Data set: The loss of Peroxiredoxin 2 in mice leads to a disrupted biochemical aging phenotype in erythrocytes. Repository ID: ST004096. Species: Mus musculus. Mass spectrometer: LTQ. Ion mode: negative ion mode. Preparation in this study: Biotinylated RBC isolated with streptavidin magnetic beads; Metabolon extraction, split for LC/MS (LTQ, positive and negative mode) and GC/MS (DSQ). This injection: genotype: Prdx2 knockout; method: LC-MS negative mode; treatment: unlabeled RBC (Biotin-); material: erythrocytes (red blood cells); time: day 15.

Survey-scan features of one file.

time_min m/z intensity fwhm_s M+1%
5.91 311.4 8.4e4 2 33
5.91 794.2 6.3e4 16 47
5.92 874.6 4.8e4 39 -
5.93 820.2 3.9e4 18 -
5.93 835.8 2.1e4 5 -
5.93 462.4 1.7e4 2 -
5.93 474.0 5.5e4 2 51
5.94 809.1 5.3e4 16 30
5.94 778.4 1.4e4 6 -
5.96 834.2 9.4e4 5 -
5.98 833.8 1.1e5 18 -
5.98 596.0 4.3e4 2 28
5.98 582.1 2.9e4 2 26
5.98 506.9 1.4e4 10 -
5.99 793.6 2.9e4 6 -
5.99 518.5 2.2e4 26 -
6.00 541.7 3.9e4 3 32
6.00 339.3 3.1e4 2 29
6.00 135.1 2.2e4 37 -
6.00 569.9 8.7e4 2 23
6.00 480.3 8.7e4 2 40
6.00 556.0 5.6e4 2 30
6.00 842.1 3.7e4 16 -
6.00 367.4 3.0e4 4 33
6.00 499.9 2.1e4 2 -
6.00 500.9 1.4e4 2 -
6.01 856.0 7.1e4 13 -
6.01 858.0 2.6e4 23 -
6.01 789.5 2.6e4 38 -
6.03 843.1 1.8e4 18 -
6.03 862.1 1.5e4 23 -
6.06 106.2 3.5e4 2 -
6.06 835.1 4.9e4 20 -
6.06 857.0 4.4e4 12 -
6.06 179.1 2.5e4 58 -
6.06 261.3 1.6e4 2 -
6.08 821.2 1.8e4 28 -
6.08 855.3 1.6e4 4 -
6.08 763.1 4.3e4 12 44
6.08 693.9 1.4e4 3 -
6.09 648.6 3.5e4 34 -
6.09 396.6 1.9e4 6 -
6.09 596.2 1.5e4 4 57
6.10 506.5 1.5e4 7 -
6.11 777.0 7.6e4 10 46
6.11 517.5 2.9e4 34 -
6.11 766.5 2.6e4 12 -
6.11 183.2 2.1e4 51 -
6.11 875.6 3.0e4 38 -
6.12 173.0 7.6e4 34 -
6.12 836.1 2.0e4 22 -
6.12 662.7 2.0e4 16 -
6.13 833.6 5.3e4 3 -
6.13 662.4 2.0e4 4 -
6.13 716.5 1.6e4 12 -
6.13 776.6 3.8e4 4 -
6.14 536.5 3.1e4 10 36
6.16 166.1 1.7e4 49 -
6.17 646.7 2.3e4 21 -
6.17 564.6 1.5e4 9 -
6.19 465.4 1.2e5 2 36
6.20 526.7 3.5e4 2 30
6.20 165.2 3.5e4 52 -
6.20 834.7 3.0e4 3 -
6.21 161.1 1.9e4 53 -
6.24 186.1 8.6e4 49 -
6.24 857.4 1.5e4 6 -
6.24 822.2 1.8e4 6 -
6.24 830.9 1.6e4 7 -
6.24 845.2 1.4e4 6 -
6.25 185.2 4.9e4 49 -
6.25 790.5 2.0e4 48 -
6.26 409.4 8.4e4 3 35
6.26 184.1 3.5e4 53 -
6.26 791.5 1.6e4 12 -
6.27 844.2 2.7e4 6 -
6.28 854.3 3.5e4 3 57
6.28 840.1 1.5e4 7 -
6.29 159.1 3.9e4 27 -
6.30 145.0 1.4e5 9 -
6.30 228.8 2.9e4 8 -
6.34 228.3 1.6e4 6 -
6.37 164.2 1.4e4 50 -
6.38 190.3 1.3e5 4 14
6.39 189.3 2.8e4 5 -
6.42 254.4 2.0e5 14 -
6.42 241.3 1.4e4 11 -
6.42 213.2 5.1e5 14 14
6.42 133.2 7.2e4 8 17
6.42 158.3 2.4e4 2 -
6.42 122.3 2.0e4 7 -
6.42 252.5 1.9e4 12 -
6.43 253.4 5.9e4 15 -
6.43 227.2 2.0e4 15 -
6.65 122.3 1.6e4 4 -
6.80 101.2 3.2e4 2 -
6.80 103.2 2.7e4 17 -
6.80 102.2 1.5e4 2 -
7.15 122.3 2.2e4 10 -
7.43 122.3 1.9e4 11 -
